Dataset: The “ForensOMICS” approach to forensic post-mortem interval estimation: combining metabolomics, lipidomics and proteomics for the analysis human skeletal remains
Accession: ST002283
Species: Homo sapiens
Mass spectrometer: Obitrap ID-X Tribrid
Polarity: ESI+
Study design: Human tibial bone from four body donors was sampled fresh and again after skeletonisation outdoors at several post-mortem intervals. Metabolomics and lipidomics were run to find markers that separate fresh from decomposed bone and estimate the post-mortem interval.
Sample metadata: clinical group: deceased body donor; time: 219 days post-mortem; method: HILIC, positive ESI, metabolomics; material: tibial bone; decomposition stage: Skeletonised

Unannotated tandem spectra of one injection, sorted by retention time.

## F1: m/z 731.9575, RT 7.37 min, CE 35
87.0442, 211 / 89.0599, 999 / 118.8652, 180 / 133.0862, 645 / 177.1123, 295 / 186.1870, 157 / 207.8344, 196 / 255.8355, 175 / 464.5598, 202 / 710.9139, 186

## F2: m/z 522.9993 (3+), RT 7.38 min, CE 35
133.0852, 436 / 173.4541, 254 / 173.4633, 999 / 226.5917, 141 / 331.8446, 182 / 417.9846, 148 / 636.0275, 153 / 911.3235, 151 / 932.7008, 145 / 1391.4768, 146

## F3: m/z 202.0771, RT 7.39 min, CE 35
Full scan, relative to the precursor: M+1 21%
62.0600, 29 / 102.0909, 48 / 160.7991, 35 / 202.0769, 999

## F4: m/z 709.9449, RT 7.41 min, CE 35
87.0442, 296 / 89.0598, 999 / 110.8678, 100 / 133.0862, 501 / 177.1127, 321 / 221.1387, 159 / 296.7033, 110 / 341.8389, 121 / 664.4601, 183

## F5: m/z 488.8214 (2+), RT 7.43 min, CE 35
144.2888, 129 / 173.4628, 999 / 301.4936, 132 / 312.4048, 134 / 363.8810, 139 / 524.2661, 126 / 559.3658, 154 / 711.8049, 155 / 790.7121, 142 / 871.4411, 162

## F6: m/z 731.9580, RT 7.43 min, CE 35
87.0437, 272 / 89.0572, 276 / 89.0599, 999 / 133.0860, 639 / 141.8407, 237 / 221.1390, 299 / 335.3496, 319 / 427.7323, 292 / 513.2384, 271 / 513.6251, 280

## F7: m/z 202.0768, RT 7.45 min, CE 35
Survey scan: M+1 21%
52.9090, 26 / 102.0909, 42 / 164.0931, 30 / 176.9363, 33 / 202.0768, 999

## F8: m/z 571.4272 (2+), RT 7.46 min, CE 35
133.0852, 333 / 173.4579, 999 / 173.4673, 192 / 177.1115, 126 / 221.1369, 103 / 309.8817, 81 / 373.5042, 86 / 424.8647, 93 / 457.8508, 84 / 794.0339, 115

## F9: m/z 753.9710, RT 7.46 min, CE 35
87.0435, 413 / 89.0592, 898 / 133.0853, 999 / 437.1645, 310 / 443.5027, 310 / 460.4174, 360 / 487.0975, 379 / 722.4373, 389

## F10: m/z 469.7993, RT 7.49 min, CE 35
72.9220, 444 / 85.0455, 437 / 89.0592, 999 / 117.9782, 357 / 133.0851, 435 / 212.9917, 406 / 305.8952, 429 / 392.1439, 475

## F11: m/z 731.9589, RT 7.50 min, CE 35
85.9205, 142 / 87.0442, 376 / 89.0599, 999 / 133.0862, 586 / 150.1485, 163 / 177.1120, 244 / 351.2031, 150 / 594.9191, 148 / 620.9832, 151 / 656.5439, 160

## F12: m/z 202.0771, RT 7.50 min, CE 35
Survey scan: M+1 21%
62.9147, 31 / 73.0358, 32 / 86.0958, 35 / 129.0296, 32 / 135.1262, 28 / 155.8876, 33 / 160.8383, 29 / 202.0768, 999

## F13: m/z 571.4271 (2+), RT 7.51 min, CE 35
133.0851, 999 / 147.3396, 618 / 147.3491, 660 / 147.3580, 665 / 147.3674, 557 / 147.3766, 490 / 173.4625, 875 / 221.1384, 484 / 343.3406, 447 / 631.9154, 437

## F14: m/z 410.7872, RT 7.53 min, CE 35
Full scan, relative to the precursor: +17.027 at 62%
75.9451, 964 / 146.1049, 907 / 205.1486, 912 / 305.7899, 999

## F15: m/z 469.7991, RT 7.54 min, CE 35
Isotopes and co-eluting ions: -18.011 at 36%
70.1041, 659 / 70.9245, 687 / 86.9801, 639 / 89.0592, 999 / 107.0152, 788 / 141.0067, 699 / 156.1297, 739 / 163.1505, 829 / 239.7698, 693

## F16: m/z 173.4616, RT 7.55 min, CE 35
52.9392, 505 / 70.0648, 507 / 86.0596, 999 / 105.9797, 474 / 113.0703, 841 / 128.0811, 629 / 151.8793, 477

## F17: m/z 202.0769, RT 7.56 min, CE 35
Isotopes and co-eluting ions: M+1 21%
70.9432, 30 / 72.9012, 35 / 79.1114, 28 / 102.0908, 65 / 141.8797, 30 / 165.0773, 31 / 202.0769, 999

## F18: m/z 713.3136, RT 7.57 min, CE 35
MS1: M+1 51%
81.9186, 214 / 89.0599, 650 / 136.0761, 999 / 190.8345, 229 / 413.7282, 247 / 609.9720, 249 / 615.1574, 241 / 619.1064, 268

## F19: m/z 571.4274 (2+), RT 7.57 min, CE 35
133.0855, 999 / 147.3291, 355 / 147.3368, 320 / 147.3576, 482 / 147.3678, 420 / 173.4633, 629 / 205.9984, 330 / 294.0935, 346 / 439.4313, 349 / 731.4647, 337

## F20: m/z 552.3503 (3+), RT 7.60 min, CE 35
173.4577, 999 / 177.1113, 384 / 221.1378, 243 / 283.1747, 222 / 303.8701, 171 / 331.4522, 157 / 488.7751, 159 / 492.8167, 164 / 535.4545, 465 / 805.2764, 179

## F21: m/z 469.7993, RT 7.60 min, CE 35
89.0593, 999 / 117.0006, 668 / 130.1258, 683 / 166.1249, 639 / 174.9020, 799 / 177.1120, 731 / 222.2592, 612 / 291.1689, 669 / 392.9258, 644

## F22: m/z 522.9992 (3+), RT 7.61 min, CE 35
133.0851, 947 / 147.3414, 555 / 147.3494, 651 / 147.3577, 862 / 147.3668, 634 / 173.4550, 505 / 173.4627, 999 / 177.1114, 748 / 586.8595, 518 / 1447.2052, 556

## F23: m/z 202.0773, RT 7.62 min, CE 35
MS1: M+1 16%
52.0395, 31 / 89.0631, 33 / 159.0004, 30 / 202.0768, 999

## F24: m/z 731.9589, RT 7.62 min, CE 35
89.0599, 999 / 93.8862, 200 / 133.0863, 723 / 158.8241, 210 / 177.1125, 271 / 302.7931, 224 / 308.8198, 251 / 531.6298, 234 / 583.6578, 258 / 642.7896, 251

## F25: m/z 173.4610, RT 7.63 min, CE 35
55.9685, 569 / 61.0750, 625 / 82.9954, 677 / 86.0598, 893 / 101.9443, 562 / 114.0547, 999 / 121.0994, 684 / 122.0275, 677

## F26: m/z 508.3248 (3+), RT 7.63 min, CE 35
133.0852, 260 / 173.4541, 232 / 173.4631, 999 / 177.1110, 148 / 298.2758, 119 / 491.4292, 343 / 573.8095, 120 / 944.0999, 132 / 1153.3429, 137 / 1428.1747, 162

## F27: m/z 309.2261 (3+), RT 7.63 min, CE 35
147.3437, 270 / 147.3533, 279 / 147.3630, 312 / 147.3720, 275 / 151.9313, 192 / 173.4562, 369 / 173.4638, 290 / 257.8753, 999 / 285.8698, 276 / 572.0632, 198

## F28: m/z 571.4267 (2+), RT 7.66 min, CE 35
133.0851, 502 / 135.7820, 144 / 173.4050, 147 / 173.4595, 999 / 177.1117, 297 / 193.7792, 135 / 199.6841, 140 / 303.3401, 164 / 332.8387, 150 / 658.7972, 176

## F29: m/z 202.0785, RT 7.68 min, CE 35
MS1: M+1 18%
62.0597, 46 / 72.8774, 31 / 102.0908, 45 / 133.1761, 37 / 154.1543, 33 / 156.0319, 35 / 159.9060, 32 / 180.9686, 37 / 202.0769, 999

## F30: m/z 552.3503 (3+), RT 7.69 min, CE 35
166.0171, 510 / 166.1476, 431 / 166.5571, 463 / 168.7771, 518 / 173.4590, 999 / 177.1112, 515 / 199.1243, 879 / 389.7453, 603 / 535.4573, 740 / 706.4504, 662

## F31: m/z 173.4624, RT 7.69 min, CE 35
53.0645, 701 / 53.9770, 811 / 59.0840, 801 / 71.0221, 763 / 97.9346, 747 / 128.0812, 999

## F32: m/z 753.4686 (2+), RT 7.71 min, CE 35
133.0851, 999 / 147.3380, 437 / 147.3475, 698 / 147.3562, 745 / 147.3657, 579 / 147.3744, 606 / 173.4630, 687 / 177.1116, 853 / 234.6439, 459 / 1474.8512, 679

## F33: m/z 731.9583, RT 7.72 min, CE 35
87.0441, 480 / 89.0599, 907 / 133.0863, 999 / 152.1039, 215 / 177.1124, 316 / 256.9755, 238 / 259.0767, 239 / 355.6623, 239 / 629.7371, 231 / 651.6196, 211

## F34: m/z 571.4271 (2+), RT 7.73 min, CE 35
133.0851, 621 / 168.4593, 118 / 173.4526, 237 / 173.4626, 999 / 177.1111, 256 / 394.2697, 139 / 469.2017, 146 / 648.9841, 151 / 954.3373, 137 / 1020.8755, 174

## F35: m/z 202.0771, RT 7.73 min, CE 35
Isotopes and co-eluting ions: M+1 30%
54.9123, 37 / 58.0845, 32 / 60.9917, 33 / 83.0432, 34 / 89.9645, 32 / 102.0909, 50 / 154.1596, 31 / 202.0769, 999

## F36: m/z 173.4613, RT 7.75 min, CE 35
90.9028, 999 / 131.9290, 560 / 149.9395, 607 / 161.0916, 477

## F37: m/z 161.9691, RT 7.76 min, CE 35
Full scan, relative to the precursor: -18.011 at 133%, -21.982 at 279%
53.1211, 999 / 64.3687, 876 / 77.8726, 945 / 89.4052, 977 / 116.9795, 988

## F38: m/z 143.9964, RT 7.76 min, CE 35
58.7397, 448 / 61.5754, 490 / 62.6507, 517 / 70.0647, 949 / 83.5274, 558 / 85.0341, 510 / 104.4398, 481 / 111.4408, 441 / 116.9713, 999 / 131.7674, 454

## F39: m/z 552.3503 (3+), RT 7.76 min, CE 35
147.3450, 651 / 147.3539, 882 / 147.3630, 697 / 147.3726, 755 / 147.3815, 663 / 173.4594, 999 / 216.8431, 495 / 226.2474, 535 / 630.0251, 603 / 1384.3630, 587

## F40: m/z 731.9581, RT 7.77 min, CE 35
89.0598, 999 / 133.0860, 680 / 222.1434, 277 / 244.7403, 286 / 255.7373, 300 / 340.1682, 337 / 408.9250, 293 / 468.4808, 317

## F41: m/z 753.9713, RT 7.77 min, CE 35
89.0593, 999 / 96.8939, 252 / 133.0852, 877 / 146.1457, 391 / 170.8448, 386 / 210.1155, 443 / 247.2386, 508 / 380.0109, 572 / 556.4312, 476

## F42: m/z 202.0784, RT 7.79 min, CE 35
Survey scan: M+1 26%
60.0605, 39 / 60.0623, 43 / 63.9997, 30 / 75.0383, 29 / 102.0909, 48 / 105.0278, 29 / 106.0151, 35 / 157.8220, 29 / 202.0770, 999

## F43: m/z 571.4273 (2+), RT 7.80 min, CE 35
133.0853, 164 / 173.4513, 180 / 173.4605, 999 / 173.4696, 164 / 188.1307, 137 / 289.7343, 107 / 398.5029, 133 / 509.9184, 107 / 722.6658, 136 / 1067.2566, 137

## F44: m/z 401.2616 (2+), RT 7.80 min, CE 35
133.0853, 508 / 147.3441, 602 / 147.3540, 691 / 147.3637, 813 / 147.3731, 522 / 173.4610, 999 / 381.2201, 479 / 447.7085, 492 / 546.1078, 524 / 757.4568, 555

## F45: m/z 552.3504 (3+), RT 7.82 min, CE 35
173.4558, 999 / 173.4663, 645 / 177.1119, 310 / 251.5525, 236 / 426.5655, 211 / 535.4547, 230 / 635.9066, 210 / 911.3699, 206 / 1230.6451, 216 / 1245.3987, 203

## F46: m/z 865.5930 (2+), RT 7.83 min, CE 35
173.4617, 999 / 252.4337, 84 / 425.7084, 83 / 475.4544, 92 / 656.5338, 83 / 659.5931, 96 / 681.4848, 84 / 760.3200, 83 / 929.7507, 90 / 1289.2753, 86

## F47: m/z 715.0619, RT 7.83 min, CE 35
177.0436, 355 / 179.0411, 494 / 252.1429, 291 / 285.0486, 826 / 287.0450, 999 / 338.0502, 330 / 340.0486, 347 / 359.2923, 347 / 424.6580, 317 / 600.6159, 313

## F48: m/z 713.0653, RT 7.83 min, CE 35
87.8995, 171 / 121.9551, 177 / 177.0437, 382 / 179.0405, 322 / 276.8286, 182 / 283.0502, 255 / 285.0483, 999 / 287.0450, 384 / 340.0491, 199 / 424.2213, 189

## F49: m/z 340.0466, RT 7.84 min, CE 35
65.0282, 999 / 70.8780, 915 / 101.9997, 900 / 131.9340, 969 / 174.1837, 894 / 228.7963, 971

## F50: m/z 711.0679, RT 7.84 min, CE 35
89.0599, 610 / 113.9162, 178 / 133.0863, 462 / 161.9452, 172 / 177.0434, 388 / 194.9196, 187 / 283.0515, 515 / 285.0479, 999 / 287.0453, 250 / 292.1001, 167

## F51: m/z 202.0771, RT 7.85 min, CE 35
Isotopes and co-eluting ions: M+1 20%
61.9893, 32 / 62.0595, 33 / 75.9536, 33 / 83.1031, 36 / 102.0911, 53 / 114.0535, 47 / 190.0590, 34 / 202.0770, 999

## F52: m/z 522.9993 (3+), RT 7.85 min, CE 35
133.0851, 491 / 134.5745, 302 / 173.4556, 615 / 173.4646, 999 / 177.1115, 303 / 183.7584, 296 / 256.3676, 319 / 395.7776, 291 / 1107.4750, 310 / 1209.5319, 356

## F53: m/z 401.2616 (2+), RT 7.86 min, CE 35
147.3402, 529 / 147.3501, 691 / 147.3590, 999 / 147.3673, 669 / 147.3783, 616 / 173.4631, 826 / 543.7253, 575 / 563.6240, 517 / 666.7270, 571 / 695.6290, 548

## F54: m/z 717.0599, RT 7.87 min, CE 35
93.0193, 589 / 113.1141, 466 / 133.0862, 519 / 253.7697, 508 / 254.8696, 595 / 285.0487, 658 / 287.0448, 999 / 411.3622, 525 / 414.6892, 480 / 425.7214, 516

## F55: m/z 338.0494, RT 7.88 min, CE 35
65.0766, 832 / 90.0025, 733 / 204.1412, 999 / 233.7769, 848 / 329.9923, 830

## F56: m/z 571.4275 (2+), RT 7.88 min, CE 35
133.0854, 999 / 173.4556, 795 / 173.4644, 794 / 222.4804, 553 / 320.7649, 548 / 573.3305, 529 / 578.2107, 527 / 639.7658, 587 / 748.0453, 615 / 748.1210, 561

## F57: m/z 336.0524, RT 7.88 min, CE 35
199.8358, 999 / 200.1314, 945 / 222.0120, 866 / 243.0838, 920

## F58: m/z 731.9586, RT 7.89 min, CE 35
87.0441, 412 / 89.0572, 254 / 89.0599, 999 / 105.9827, 264 / 133.0859, 355 / 152.9461, 253 / 186.8297, 251

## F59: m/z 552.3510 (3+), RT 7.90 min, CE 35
173.4607, 999 / 177.1111, 254 / 261.7119, 191 / 264.9096, 215 / 395.1953, 201 / 428.6982, 238 / 457.5902, 312 / 535.4542, 289 / 1068.9268, 276 / 1214.0786, 270

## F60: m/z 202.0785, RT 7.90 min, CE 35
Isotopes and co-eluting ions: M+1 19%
53.5779, 33 / 99.1820, 37 / 102.0908, 41 / 143.5702, 33 / 173.4562, 54 / 173.4649, 61 / 202.0770, 999

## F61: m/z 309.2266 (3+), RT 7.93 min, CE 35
167.8803, 135 / 173.4627, 999 / 181.6781, 174 / 201.9499, 163 / 250.4005, 137 / 257.8753, 279 / 285.8692, 210 / 394.0844, 146 / 561.3965, 146 / 779.8107, 170

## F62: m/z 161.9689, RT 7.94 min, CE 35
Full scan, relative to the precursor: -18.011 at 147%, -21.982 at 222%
63.0013, 962 / 67.0442, 974 / 69.9083, 999 / 69.9319, 991

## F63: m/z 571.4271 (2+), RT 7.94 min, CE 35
133.0853, 999 / 156.9910, 368 / 167.8730, 339 / 173.4581, 621 / 174.3813, 319 / 194.3625, 350 / 196.1490, 313 / 247.5297, 399 / 282.1305, 350 / 957.3182, 399

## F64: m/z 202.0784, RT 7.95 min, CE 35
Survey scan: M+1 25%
98.8722, 39 / 135.1254, 32 / 193.9230, 35 / 202.0770, 999

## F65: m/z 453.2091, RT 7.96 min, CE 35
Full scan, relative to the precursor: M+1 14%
156.1695, 55 / 287.0031, 46 / 297.1068, 55 / 307.3274, 52 / 312.1694, 51 / 314.0885, 49 / 453.2087, 999

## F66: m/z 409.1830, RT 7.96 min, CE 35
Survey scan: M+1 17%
65.0831, 132 / 67.0403, 85 / 104.1189, 85 / 178.8218, 92 / 208.8339, 99 / 223.9067, 76 / 333.8774, 85 / 409.1827, 999

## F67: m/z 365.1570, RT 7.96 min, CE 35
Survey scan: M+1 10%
64.9411, 117 / 67.0088, 130 / 122.9152, 112 / 176.0663, 142 / 365.1572, 999

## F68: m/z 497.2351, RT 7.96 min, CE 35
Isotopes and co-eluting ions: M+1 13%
72.9244, 56 / 79.0087, 58 / 127.0581, 49 / 247.1381, 52 / 344.9779, 54 / 497.2350, 999

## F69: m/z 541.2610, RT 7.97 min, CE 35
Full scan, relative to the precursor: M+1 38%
93.0261, 90 / 107.1338, 93 / 107.1382, 86 / 138.1653, 87 / 142.0612, 77 / 299.7112, 86 / 310.8235, 86 / 541.2607, 999

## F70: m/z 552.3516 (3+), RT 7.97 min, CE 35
173.4528, 342 / 173.4641, 999 / 177.1114, 214 / 238.7298, 216 / 348.2601, 225 / 402.1330, 229 / 1021.8262, 228 / 1037.1908, 206 / 1543.9320, 213 / 1597.7941, 211

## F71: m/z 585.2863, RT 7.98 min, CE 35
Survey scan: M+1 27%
104.0496, 51 / 138.9176, 52 / 193.2081, 62 / 193.7761, 62 / 235.2229, 69 / 506.5974, 61 / 585.2858, 999

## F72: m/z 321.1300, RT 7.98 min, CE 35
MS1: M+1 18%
59.5212, 248 / 67.6414, 261 / 73.7770, 287 / 75.3130, 253 / 114.1508, 298 / 116.6060, 256 / 154.4500, 275 / 165.5392, 286 / 173.4605, 953 / 321.1300, 999

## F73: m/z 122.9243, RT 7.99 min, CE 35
50.9889, 842 / 52.8935, 961 / 81.0444, 999

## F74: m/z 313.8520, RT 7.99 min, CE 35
98.0877, 600 / 109.0058, 606 / 122.9241, 999 / 141.8226, 585 / 165.0085, 583

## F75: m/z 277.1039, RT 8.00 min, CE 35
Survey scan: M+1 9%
76.9123, 329 / 105.8707, 370 / 122.9241, 499 / 124.9220, 801 / 157.0488, 999 / 257.1919, 380 / 277.1034, 535

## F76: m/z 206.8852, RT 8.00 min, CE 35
55.1518, 180 / 63.5622, 184 / 86.7846, 223 / 106.7680, 201 / 116.7545, 185 / 122.9240, 999 / 136.2902, 188 / 163.3897, 184 / 172.7742, 234 / 173.4577, 972

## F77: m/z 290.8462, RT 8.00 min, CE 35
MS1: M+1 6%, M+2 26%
64.8670, 38 / 82.1828, 38 / 85.8436, 41 / 122.9240, 999 / 139.6946, 38 / 152.5282, 44 / 173.4609, 72 / 194.5096, 39 / 216.3822, 37 / 220.2841, 40

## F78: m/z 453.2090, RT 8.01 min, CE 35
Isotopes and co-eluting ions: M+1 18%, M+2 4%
80.0663, 40 / 89.0594, 60 / 107.0353, 42 / 109.1478, 39 / 162.8886, 43 / 252.9741, 48 / 258.1770, 45 / 453.2086, 999

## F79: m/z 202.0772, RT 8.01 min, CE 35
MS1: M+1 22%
68.9376, 35 / 89.0097, 32 / 102.0908, 43 / 125.8775, 30 / 173.8054, 28 / 192.1344, 31 / 202.0768, 999

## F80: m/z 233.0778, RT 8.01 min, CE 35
61.9375, 860 / 108.9792, 965 / 120.9940, 909 / 122.9244, 999 / 131.9624, 875 / 141.8350, 928 / 171.0548, 957

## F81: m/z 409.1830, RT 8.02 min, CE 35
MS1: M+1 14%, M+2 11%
65.9910, 58 / 119.8987, 59 / 146.8425, 51 / 234.7888, 69 / 291.0180, 53 / 409.1824, 999

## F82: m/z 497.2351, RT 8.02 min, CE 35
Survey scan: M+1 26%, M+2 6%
87.9492, 40 / 105.9162, 40 / 107.0503, 44 / 109.9675, 44 / 219.1633, 43 / 274.7852, 51 / 340.3492, 42 / 376.0638, 41 / 441.2119, 52 / 497.2348, 999

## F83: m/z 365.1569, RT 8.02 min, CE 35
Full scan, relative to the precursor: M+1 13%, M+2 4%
74.6521, 70 / 82.0237, 69 / 88.7767, 85 / 111.6042, 71 / 132.4616, 83 / 165.1130, 79 / 173.4559, 379 / 173.4657, 294 / 186.2935, 78 / 365.1567, 999

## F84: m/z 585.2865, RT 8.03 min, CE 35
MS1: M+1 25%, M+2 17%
80.9947, 42 / 89.0594, 41 / 129.9956, 42 / 163.0784, 45 / 187.8820, 46 / 423.8316, 49 / 457.4207, 44 / 466.3873, 51 / 585.2859, 999

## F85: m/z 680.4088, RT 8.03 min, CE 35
87.0437, 63 / 192.2349, 66 / 310.9105, 70 / 383.1405, 88 / 455.1403, 63 / 495.2653, 198 / 551.3272, 169 / 607.3900, 96 / 663.4515, 330 / 680.4083, 999

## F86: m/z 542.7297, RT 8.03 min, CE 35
80.0820, 63 / 94.0950, 63 / 122.9239, 999 / 133.0280, 78 / 206.8851, 539 / 290.8456, 318 / 391.4020, 66

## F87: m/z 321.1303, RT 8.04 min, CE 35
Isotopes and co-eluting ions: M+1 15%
70.9897, 126 / 188.9857, 131 / 202.1689, 131 / 217.9973, 129 / 321.1300, 999

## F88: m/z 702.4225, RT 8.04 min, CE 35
99.9999, 67 / 114.0152, 67 / 175.1224, 80 / 396.4402, 85 / 497.6701, 79 / 518.0423, 97 / 702.4264, 999

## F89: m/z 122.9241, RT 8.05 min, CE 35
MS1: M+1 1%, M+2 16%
55.9487, 405 / 81.0442, 999 / 86.0416, 440 / 95.0598, 412

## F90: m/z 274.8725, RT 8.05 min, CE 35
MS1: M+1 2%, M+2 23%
104.9805, 44 / 122.9240, 999

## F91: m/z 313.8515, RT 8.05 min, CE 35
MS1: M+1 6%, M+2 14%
70.1907, 387 / 71.5173, 343 / 99.3339, 341 / 99.4746, 412 / 113.5012, 389 / 122.9239, 459 / 139.3812, 368 / 173.4594, 999 / 234.5840, 413 / 242.1299, 457

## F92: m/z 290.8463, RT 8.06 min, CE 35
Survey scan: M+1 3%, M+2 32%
77.4172, 20 / 79.5308, 21 / 80.3936, 22 / 100.3601, 18 / 122.9239, 999 / 142.1214, 19 / 173.4626, 65 / 188.3734, 19 / 206.8852, 25 / 222.6534, 21

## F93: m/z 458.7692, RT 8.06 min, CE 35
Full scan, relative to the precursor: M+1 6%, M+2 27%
116.1243, 68 / 122.9239, 999 / 206.8852, 519 / 228.7629, 59 / 283.7711, 72 / 290.8461, 82 / 312.9005, 71 / 425.1294, 74

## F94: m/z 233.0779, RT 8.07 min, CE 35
67.7753, 187 / 88.4709, 172 / 146.9628, 167 / 173.4579, 999 / 173.4659, 394 / 173.4729, 209 / 206.6426, 189 / 221.4254, 211

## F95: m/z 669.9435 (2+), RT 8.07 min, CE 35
133.0854, 104 / 173.4593, 999 / 339.0106, 88 / 343.0843, 84 / 392.1930, 79 / 402.1522, 81 / 577.1967, 96 / 893.4684, 161 / 963.2751, 84 / 1332.7722, 88

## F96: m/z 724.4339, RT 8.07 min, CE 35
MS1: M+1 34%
172.1818, 82 / 221.8065, 64 / 223.9607, 86 / 347.8991, 61 / 367.4078, 73 / 421.4253, 65 / 724.4409, 999

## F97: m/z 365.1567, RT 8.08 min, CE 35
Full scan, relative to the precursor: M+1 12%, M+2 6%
68.0079, 66 / 68.8782, 72 / 124.9105, 70 / 156.9565, 74 / 293.8797, 72 / 345.9221, 67 / 365.1569, 999

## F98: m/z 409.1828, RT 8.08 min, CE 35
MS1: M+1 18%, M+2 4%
73.9283, 51 / 122.9636, 58 / 276.1417, 55 / 327.1967, 47 / 392.9449, 53 / 409.1826, 999

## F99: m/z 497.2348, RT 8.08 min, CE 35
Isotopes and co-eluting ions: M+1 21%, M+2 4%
77.8722, 46 / 152.9855, 51 / 217.0845, 40 / 225.1187, 51 / 286.9506, 44 / 399.7599, 45 / 458.7998, 44 / 497.2350, 999

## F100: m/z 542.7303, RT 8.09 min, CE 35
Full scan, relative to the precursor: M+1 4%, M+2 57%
112.8452, 49 / 122.9239, 999 / 150.1689, 52 / 170.9503, 58 / 187.0260, 56 / 206.8851, 815 / 210.1023, 61 / 290.8463, 507 / 409.3315, 69 / 452.9775, 56
